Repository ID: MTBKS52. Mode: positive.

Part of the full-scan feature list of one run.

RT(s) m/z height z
216 327.191 2.9e1 -
216 683.059 1.9e1 -
216 675.083 1.4e1 -
217 579.124 7.2e1 -
217 608.102 7.1e1 2
217 1163.283 4.6e1 -
217 680.063 3.9e1 -
217 604.141 2.5e1 -
217 586.146 2.1e1 -
217 112.959 1.2e1 -
218 693.060 4.7e1 -
218 436.168 5.0e1 -
218 130.154 1.4e1 -
218 112.012 1.2e1 -
219 481.108 1.7e1 -
220 727.187 5.5e1 -
220 111.017 2.8e1 -
220 467.108 5.9e1 -
220 436.174 4.4e1 -
221 128.950 4.9e1 -
221 141.959 2.7e1 -
222 147.039 3.1e1 -
222 401.155 5.1e1 -
222 773.209 3.1e1 -
222 774.197 1.8e1 -
225 727.170 3.3e1 -
225 113.961 4.9e1 -
226 112.017 1.3e1 -
226 245.186 3.0e1 -
227 265.150 6.7e1 -
227 130.965 3.9e1 -
227 186.955 3.2e1 -
227 169.977 1.2e1 -
228 1214.184 6.1e1 -
228 1741.441 4.3e1 -
228 681.060 4.3e1 -
228 635.071 3.2e1 -
228 318.029 1.8e1 -
229 1795.330 1.9e1 -
229 676.064 1.2e1 -
229 771.214 1.3e1 -
231 1214.196 6.4e1 -
231 607.594 4.7e1 -
231 614.129 4.2e1 -
231 111.018 2.6e1 -
232 608.098 6.4e1 2
232 583.495 4.6e1 -
232 338.540 2.7e1 -
232 318.531 1.2e1 -
232 634.047 5.9e1 -
232 600.103 3.6e1 -
233 618.058 3.6e1 -
233 445.109 2.2e1 -
234 330.029 1.8e1 -
234 328.028 2.5e1 -
235 385.120 4.8e1 -
235 450.109 5.6e1 -
235 1222.314 5.0e1 -
235 667.067 3.5e1 -
235 411.202 1.9e1 -
235 447.097 1.6e1 -
235 143.957 1.2e1 -
236 667.083 5.2e1 -
236 1243.284 2.2e1 -
236 515.133 6.3e1 -
236 627.140 3.5e1 -
236 649.112 2.6e1 -
237 158.002 2.1e1 -
237 111.021 1.7e1 -
238 727.195 6.7e1 1
238 325.136 2.6e1 -
238 112.014 1.4e1 -
239 422.160 4.5e1 -
239 291.175 6.8e1 -
240 582.136 4.1e1 -
240 643.149 1.6e1 -
240 435.974 4.4e1 -
240 353.053 2.5e1 -
242 141.958 3.1e1 -
242 726.013 2.2e1 -
242 653.302 6.9e1 -
242 209.149 2.9e1 -
244 111.020 2.7e1 -
244 112.014 1.4e1 -
245 956.125 6.5e1 1
246 304.158 2.5e1 -
246 342.080 1.9e1 -
247 114.966 1.2e1 -
247 543.018 1.2e1 -
248 151.035 4.2e1 -
248 159.099 2.7e1 -
249 708.037 1.5e1 -
250 619.066 7.0e1 -
250 592.099 6.1e1 -
250 1152.269 4.3e1 -
250 603.093 4.2e1 -
250 310.036 2.4e1 -
250 569.476 1.7e1 -
250 1694.431 7.6e1 -
250 610.259 4.1e1 -
250 593.114 4.0e1 -
250 1748.366 2.7e1 -
250 549.145 2.3e1 -
250 659.080 2.2e1 -
250 667.062 1.9e1 -
250 597.140 1.3e1 -
251 664.068 5.8e1 1
251 591.598 2.9e1 -
251 331.049 1.1e1 -
252 159.102 3.0e1 -
252 110.011 1.1e1 -
252 111.017 2.6e1 -
254 128.953 4.3e1 -
254 757.202 4.3e1 -
255 237.184 6.4e1 -
255 113.962 4.8e1 -
256 593.134 2.3e1 -
256 112.014 1.1e1 -
257 449.103 4.9e1 -
257 1189.301 2.9e1 -
257 1838.384 2.4e1 -
257 945.647 2.2e1 -
257 614.110 1.4e1 -
258 552.299 3.2e1 -
258 646.066 1.2e1 -
258 637.241 1.1e1 -
258 1212.288 4.1e1 -
258 633.108 3.9e1 -
258 611.168 3.6e1 -
261 611.148 3.7e1 -
262 186.955 2.9e1 -
262 742.193 1.9e1 -
262 594.158 1.3e1 -
262 112.016 1.3e1 -
263 128.949 4.8e1 -
263 197.080 2.7e1 -
263 779.164 6.5e1 -
263 756.172 4.4e1 -
263 536.222 3.3e1 -
264 772.204 2.0e1 -
264 143.107 1.8e1 -
265 623.118 3.1e1 -
265 665.068 2.4e1 -
265 819.186 5.1e1 1
265 840.113 3.9e1 -
265 1304.251 3.5e1 -
265 624.470 2.2e1 -
265 843.122 2.0e1 -
265 1413.338 1.9e1 -
265 720.087 1.6e1 -
265 724.093 1.2e1 -
266 681.111 5.3e1 -
266 841.114 4.5e1 -
266 1465.274 2.9e1 -
266 1464.245 2.8e1 -
266 559.045 2.4e1 -
266 177.050 1.7e1 -
266 219.097 2.8e1 -
267 657.157 2.1e1 -
267 340.041 2.0e1 -
267 186.951 3.2e1 -
269 249.109 3.1e1 -
269 736.725 1.7e1 3
270 653.132 7.4e1 -
270 536.223 4.2e1 -
270 771.200 3.6e1 -
270 374.220 3.0e1 -
270 112.955 1.3e1 -
271 801.207 5.1e1 -
271 110.014 1.5e1 -
271 597.164 2.4e1 -
271 114.967 1.3e1 -
272 715.123 7.5e1 -
272 705.126 1.4e1 -
273 158.001 1.9e1 -
273 112.012 1.4e1 -
273 147.044 1.3e1 -
274 480.206 1.7e1 -
275 758.197 3.4e1 -
275 141.956 3.2e1 -
276 577.142 4.4e1 -
276 787.188 7.4e1 -
276 112.954 2.5e1 -
277 461.754 2.4e1 -
277 128.954 5.2e1 -
278 163.131 3.6e1 -
278 356.228 2.1e1 -
278 625.159 4.5e1 -
278 370.233 2.3e1 -
279 611.159 3.2e1 -
279 359.142 2.6e1 -
280 137.058 2.9e1 -
280 520.189 7.2e1 -
281 540.245 2.3e1 -
281 112.013 1.4e1 -
283 112.956 1.2e1 -
283 578.152 1.6e1 -
285 655.192 5.1e1 -
285 112.959 1.2e1 -
286 128.950 5.0e1 -
286 321.062 3.7e1 -
286 787.212 1.5e1 -
286 117.931 1.1e1 -
287 577.145 6.1e1 -
287 130.965 5.2e1 -
287 157.998 1.4e1 -
288 787.181 1.8e1 -
288 112.015 1.4e1 -
289 186.956 3.1e1 -
289 110.016 1.6e1 -
289 114.970 1.2e1 -
290 130.967 4.8e1 -
291 428.074 2.7e1 -
291 1655.287 2.0e1 -
291 855.139 6.3e1 -
291 854.115 6.3e1 -
291 763.171 4.1e1 -
291 1625.309 3.5e1 -
291 805.013 3.4e1 -
291 839.134 1.9e1 -
291 807.460 1.1e1 -
292 1625.341 3.3e1 -
292 813.161 2.9e1 -
292 800.868 2.4e1 -
292 420.085 1.1e1 -
292 177.052 6.9e1 -
292 1594.313 5.0e1 1
292 1542.408 3.3e1 -
292 1572.420 2.8e1 -
292 799.677 1.7e1 -
293 797.653 4.2e1 2
293 786.194 1.9e1 -
293 1534.356 1.6e1 -
293 824.582 1.5e1 -
293 827.124 3.7e1 -
293 783.662 1.6e1 -
294 648.080 3.9e1 -
294 413.063 3.4e1 -
294 405.068 1.2e1 -
295 347.068 5.7e1 -
295 111.980 1.4e1 -
295 403.123 1.4e1 -
295 130.964 4.9e1 -
296 112.956 1.2e1 -
296 110.015 1.1e1 -
297 717.198 2.3e1 -
297 115.964 1.4e1 -
297 169.974 1.1e1 -
298 567.161 3.7e1 -
298 355.122 2.4e1 -
298 790.181 1.4e1 -
298 273.165 2.1e1 -
298 495.118 1.7e1 -
298 177.053 1.6e1 -
298 114.969 1.3e1 -
299 182.184 4.0e1 -
299 110.018 1.3e1 -
299 111.014 3.7e1 -
299 112.014 1.4e1 -
300 672.178 2.8e1 -
301 510.233 4.1e1 -
302 159.961 1.2e1 -
302 1185.234 1.1e1 -
303 130.966 4.8e1 -
303 493.129 3.5e1 -
303 738.090 3.1e1 -
303 655.181 4.7e1 -
303 656.192 2.7e1 -
303 237.109 2.6e1 -
305 186.955 3.8e1 -
305 559.152 1.8e1 -
306 347.075 2.6e1 -
306 114.975 1.5e1 -
306 127.035 1.3e1 -
306 115.962 1.3e1 -
307 113.963 5.5e1 -
307 307.097 3.2e1 -
307 177.053 1.5e1 -
307 351.067 2.8e1 -
307 358.268 1.6e1 -
308 552.242 2.0e1 -
308 594.269 3.3e1 -
308 112.013 1.6e1 -
309 802.229 4.4e1 -
309 803.219 2.1e1 -
310 393.214 1.9e1 -
312 271.051 1.1e1 -
313 741.200 2.0e1 -
313 110.017 1.6e1 -
314 315.223 1.3e1 -
314 145.932 1.2e1 -
314 209.154 3.6e1 -
314 191.145 2.3e1 -
314 105.033 2.3e1 -
314 112.012 1.8e1 -
315 801.249 2.6e1 -
315 100.506 1.4e1 -
315 354.089 6.2e1 -
316 891.182 3.5e1 -
317 141.956 2.9e1 -
317 1352.309 2.4e1 -
317 112.016 1.4e1 -
318 592.049 6.3e1 -
318 1285.204 1.5e1 -
318 1241.337 1.3e1 -
318 1041.160 3.9e1 -
318 589.082 3.2e1 -
318 541.113 1.6e1 -
319 592.040 6.7e1 1
319 757.190 6.1e1 1
319 1007.213 3.9e1 -
319 114.969 1.3e1 -
319 546.049 1.7e1 -
319 562.023 1.1e1 -
320 830.156 2.8e1 -
320 595.162 1.3e1 -
321 402.246 1.8e1 -
321 847.217 1.3e1 -
321 558.064 1.6e1 -
321 799.173 1.4e1 -
322 191.142 3.6e1 -
322 149.131 2.1e1 -
322 993.278 1.2e1 -
322 424.116 1.4e1 -
322 169.972 1.4e1 -
323 128.950 5.5e1 -
323 158.000 1.6e1 -
324 130.965 5.1e1 -
325 112.016 1.8e1 -
326 111.979 1.7e1 -
328 110.018 1.3e1 -
328 659.186 6.2e1 1
328 128.948 5.5e1 -
328 141.959 4.2e1 -
328 157.994 1.5e1 -
329 130.964 5.7e1 -
329 392.246 1.7e1 -
330 114.969 1.2e1 -
331 331.076 4.2e1 -
331 655.166 1.1e1 -
331 128.951 6.2e1 -
332 711.180 2.4e1 -
332 736.205 1.9e1 -
332 829.198 1.8e1 -
332 791.214 1.5e1 -
332 771.201 7.2e1 -
332 111.977 1.5e1 -
333 745.188 5.3e1 -
333 714.207 3.6e1 -
333 145.932 2.0e1 -
333 712.173 1.4e1 -
333 177.054 1.4e1 -
333 117.939 1.3e1 -
334 592.188 2.6e1 -
334 112.011 1.7e1 -
335 715.188 3.6e1 -
335 835.252 2.4e1 -
335 186.957 4.1e1 -
335 557.156 2.9e1 -
336 317.246 2.6e1 -
337 130.965 6.9e1 -
337 401.158 1.5e1 -
337 154.989 1.4e1 -
338 186.953 4.4e1 -
338 157.996 1.7e1 -
339 599.292 3.1e1 -
340 803.214 4.5e1 -
341 128.949 5.8e1 -
342 741.188 3.6e1 -
342 110.018 1.7e1 -
343 711.183 2.8e1 -
343 141.956 4.1e1 -
344 405.129 2.6e1 -
345 130.963 5.8e1 -
345 772.211 4.3e1 -
345 157.997 1.7e1 -
345 774.270 1.2e1 -
345 579.130 3.6e1 -
345 139.989 1.1e1 -
346 114.970 1.6e1 -
347 213.147 5.6e1 -
347 115.963 1.8e1 -
348 112.956 1.3e1 -
349 595.289 2.4e1 -
349 666.214 3.0e1 -
350 635.275 3.4e1 -
350 493.140 1.5e1 -
352 111.977 2.1e1 -
354 110.016 1.6e1 -
354 775.180 1.2e1 -
354 121.027 2.2e1 -
355 237.954 4.4e1 -
356 1477.505 2.4e1 -
356 311.121 1.1e1 -
357 112.014 2.9e1 -
358 111.981 2.2e1 -
359 169.979 2.1e1 -
359 114.967 1.5e1 -
361 110.015 1.9e1 -
361 182.957 1.2e1 -
